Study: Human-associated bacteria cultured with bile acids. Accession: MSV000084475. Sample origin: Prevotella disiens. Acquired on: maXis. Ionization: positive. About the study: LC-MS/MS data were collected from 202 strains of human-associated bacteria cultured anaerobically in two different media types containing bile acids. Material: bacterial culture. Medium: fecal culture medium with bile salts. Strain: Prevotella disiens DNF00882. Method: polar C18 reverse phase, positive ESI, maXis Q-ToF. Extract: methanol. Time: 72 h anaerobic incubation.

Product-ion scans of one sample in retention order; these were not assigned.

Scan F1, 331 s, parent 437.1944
No.	peak_mz	rel. int.
1	90.978	10
2	98.066	10
3	128.950	16
4	140.968	9
5	184.118	13
6	214.917	10
7	261.745	9
8	265.116	11
9	277.127	10
10	318.873	8
11	326.876	8
12	418.201	11
13	435.250	11
14	437.191	100

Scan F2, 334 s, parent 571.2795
No.	peak_mz	rel. int.
1	102.018	13
2	153.138	15
3	154.970	13
4	206.918	17
5	244.898	12
6	295.166	15
7	311.152	11
8	335.259	13
9	372.804	12
10	373.883	10
11	388.781	12
12	437.195	100
13	440.987	11
14	508.771	12

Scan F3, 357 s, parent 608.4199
No.	peak_mz	rel. int.
1	339.271	8
2	357.280	100
3	358.283	31
4	359.283	5
5	403.770	4
6	412.775	4
7	413.240	4
8	431.249	16
9	432.250	6
10	449.257	27
11	450.258	6
12	467.269	20
13	468.267	4
14	608.424	5

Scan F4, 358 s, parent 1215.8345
No.	peak_mz	rel. int.
1	431.254	6
2	437.263	13
3	438.268	1
4	449.263	1
5	627.894	1
6	823.538	100
7	824.544	49
8	825.547	19
9	826.549	4
10	827.545	2
11	828.534	1
12	829.556	33
13	830.563	7

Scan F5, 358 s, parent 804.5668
No.	peak_mz	rel. int.
1	357.280	3
2	415.282	100
3	416.286	18
4	417.288	2
5	433.293	16
6	434.298	3
7	608.417	2
8	608.921	2

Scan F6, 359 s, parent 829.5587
No.	peak_mz	rel. int.
1	184.073	5
2	325.182	3
3	415.279	7
4	437.191	21
5	437.265	100
6	438.190	3
7	438.269	25
8	439.285	4
9	455.273	3
10	495.211	3
11	505.255	2
12	630.524	3
13	826.542	4
14	829.551	8

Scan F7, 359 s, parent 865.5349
No.	peak_mz	rel. int.
1	80.948	16
2	217.141	4
3	415.281	8
4	437.266	19
5	460.288	5
6	471.274	4
7	473.241	100
8	474.243	35
9	475.240	31
10	476.245	7
11	592.366	4
12	699.313	3
13	824.531	5
14	827.522	3

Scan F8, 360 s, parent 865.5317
No.	peak_mz	rel. int.
1	80.948	9
2	82.945	5
3	437.262	17
4	439.276	4
5	468.980	4
6	473.242	100
7	474.243	22
8	475.238	21
9	476.237	6
10	478.300	4
11	542.185	3
12	668.174	4
13	788.437	3
14	826.557	5

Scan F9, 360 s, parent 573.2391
No.	peak_mz	rel. int.
1	215.187	11
2	254.902	10
3	300.902	8
4	319.098	10
5	358.293	7
6	377.248	10
7	437.267	100
8	438.272	27
9	449.249	7
10	450.275	7
11	487.109	10
12	506.268	7
13	520.259	9
14	571.330	7

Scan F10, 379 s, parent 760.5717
No.	peak_mz	rel. int.
1	86.094	9
2	125.000	25
3	184.072	100
4	226.952	17
5	252.876	7
6	352.899	9
7	361.331	12
8	398.923	7
9	437.200	8
10	447.026	9
11	489.874	9
12	574.482	10
13	698.488	8
14	757.542	11

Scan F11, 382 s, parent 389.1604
No.	peak_mz	rel. int.
1	91.055	55
2	149.137	12
3	156.962	12
4	211.024	45
5	215.059	14
6	229.035	55
7	247.046	100
8	248.044	17
9	287.056	59
10	288.060	18
11	305.065	18
12	323.079	55
13	324.083	13
14	325.057	15

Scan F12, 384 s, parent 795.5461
No.	peak_mz	rel. int.
1	158.963	10
2	180.948	11
3	184.070	18
4	226.954	9
5	259.128	7
6	297.176	9
7	336.933	9
8	350.983	8
9	385.046	8
10	518.328	7
11	614.557	19
12	674.450	8
13	739.573	8
14	795.546	100

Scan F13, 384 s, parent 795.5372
No.	peak_mz	rel. int.
1	131.117	11
2	184.073	40
3	200.946	11
4	204.009	11
5	214.018	11
6	264.927	14
7	310.915	11
8	420.921	11
9	488.764	15
10	499.895	12
11	614.551	17
12	635.069	11
13	779.311	12
14	795.548	100

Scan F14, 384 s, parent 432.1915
No.	peak_mz	rel. int.
1	90.977	100
2	158.961	39
3	226.948	30
4	237.141	13
5	276.948	13
6	311.295	13
7	327.149	16
8	343.166	12
9	358.152	18
10	360.163	12
11	372.166	12
12	398.157	13
13	414.200	14
14	417.176	21

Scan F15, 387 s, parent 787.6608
No.	peak_mz	rel. int.
1	90.975	7
2	124.994	6
3	132.977	6
4	158.964	6
5	174.951	9
6	184.074	100
7	185.081	9
8	200.953	9
9	310.928	11
10	378.919	11
11	379.241	5
12	414.801	7
13	601.521	6
14	723.521	7

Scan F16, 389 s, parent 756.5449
No.	peak_mz	rel. int.
1	121.025	11
2	146.981	52
3	184.074	100
4	216.925	18
5	348.928	13
6	419.188	34
7	551.502	25
8	570.512	17
9	572.497	9
10	573.496	14
11	574.492	24
12	653.641	9
13	697.472	16
14	756.548	40

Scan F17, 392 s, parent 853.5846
No.	peak_mz	rel. int.
1	86.097	17
2	158.967	10
3	184.080	24
4	204.089	22
5	226.950	16
6	310.929	16
7	378.919	34
8	584.876	10
9	670.608	47
10	671.627	9
11	791.604	9
12	794.599	40
13	795.597	18
14	853.581	100

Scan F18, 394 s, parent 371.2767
No.	peak_mz	rel. int.
1	98.071	9
2	102.054	8
3	111.043	9
4	141.089	7
5	184.888	14
6	207.138	8
7	227.137	6
8	257.183	5
9	273.182	6
10	283.038	8
11	317.212	6
12	352.683	6
13	356.067	8
14	371.276	100

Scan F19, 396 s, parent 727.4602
No.	peak_mz	rel. int.
1	146.977	9
2	175.048	6
3	184.073	100
4	185.075	12
5	336.930	6
6	404.757	6
7	520.522	8
8	542.486	14
9	543.480	8
10	566.236	6
11	624.897	6
12	666.481	8
13	667.476	7
14	727.453	43

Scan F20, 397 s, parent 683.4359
No.	peak_mz	rel. int.
1	90.977	9
2	103.081	8
3	158.964	5
4	187.144	5
5	190.926	6
6	200.953	7
7	216.930	7
8	226.883	5
9	264.271	13
10	345.241	8
11	505.120	5
12	644.470	6
13	680.478	5
14	683.436	100

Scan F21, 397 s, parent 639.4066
No.	peak_mz	rel. int.
1	133.101	5
2	163.031	6
3	184.891	9
4	200.956	14
5	301.144	9
6	310.834	6
7	310.928	5
8	313.067	5
9	332.241	7
10	373.021	6
11	376.175	6
12	377.228	7
13	568.974	6
14	639.407	100

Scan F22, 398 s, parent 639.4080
No.	peak_mz	rel. int.
1	128.955	9
2	158.963	9
3	184.137	8
4	200.950	8
5	226.944	8
6	277.151	8
7	284.814	8
8	311.287	9
9	388.203	8
10	437.263	8
11	582.295	11
12	616.064	11
13	637.176	8
14	639.413	100

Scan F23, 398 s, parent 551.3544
No.	peak_mz	rel. int.
1	87.026	9
2	147.001	7
3	158.968	6
4	186.081	7
5	186.905	7
6	189.023	6
7	264.269	15
8	319.187	7
9	345.226	11
10	348.787	6
11	409.219	7
12	437.265	7
13	438.269	6
14	551.354	100

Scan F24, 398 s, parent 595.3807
No.	peak_mz	rel. int.
1	98.033	8
2	132.993	10
3	135.002	7
4	184.891	30
5	185.102	8
6	200.951	16
7	224.883	7
8	252.880	29
9	347.780	8
10	363.241	10
11	388.844	8
12	551.311	12
13	580.339	8
14	595.387	100

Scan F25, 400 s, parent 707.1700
No.	peak_mz	rel. int.
1	86.096	4
2	124.998	3
3	158.962	5
4	184.073	100
5	185.076	5
6	226.951	4
7	297.284	3
8	341.272	4
9	430.889	3
10	437.200	3
11	566.552	6
12	567.565	3
13	698.125	3
14	707.170	22

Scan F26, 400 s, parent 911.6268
No.	peak_mz	rel. int.
1	90.978	8
2	200.952	11
3	226.946	8
4	230.243	9
5	338.243	7
6	368.889	7
7	404.923	8
8	489.240	12
9	517.167	9
10	575.370	8
11	656.605	8
12	713.642	7
13	780.587	10
14	911.623	100

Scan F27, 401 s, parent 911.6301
No.	peak_mz	rel. int.
1	140.070	8
2	200.950	8
3	203.094	8
4	226.949	17
5	264.272	12
6	268.941	8
7	310.927	9
8	378.241	10
9	430.233	8
10	514.200	7
11	781.579	9
12	840.689	8
13	909.720	10
14	911.632	100

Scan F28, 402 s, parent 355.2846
No.	peak_mz	rel. int.
1	80.950	7
2	83.085	6
3	90.979	11
4	95.015	6
5	96.994	10
6	111.102	7
7	117.073	5
8	119.053	8
9	123.115	5
10	146.073	5
11	184.076	8
12	206.876	6
13	297.263	6
14	355.281	100

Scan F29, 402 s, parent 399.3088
No.	peak_mz	rel. int.
1	87.027	5
2	128.955	6
3	161.094	5
4	184.074	13
5	239.174	6
6	264.270	6
7	270.156	6
8	273.251	6
9	287.126	7
10	296.276	7
11	344.001	6
12	354.363	5
13	397.324	5
14	399.309	100

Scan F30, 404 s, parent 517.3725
No.	peak_mz	rel. int.
1	86.092	6
2	90.974	7
3	95.088	5
4	128.957	10
5	184.886	24
6	242.949	6
7	258.276	6
8	263.141	4
9	267.073	4
10	451.020	6
11	485.246	5
12	514.514	8
13	515.339	5
14	517.378	100
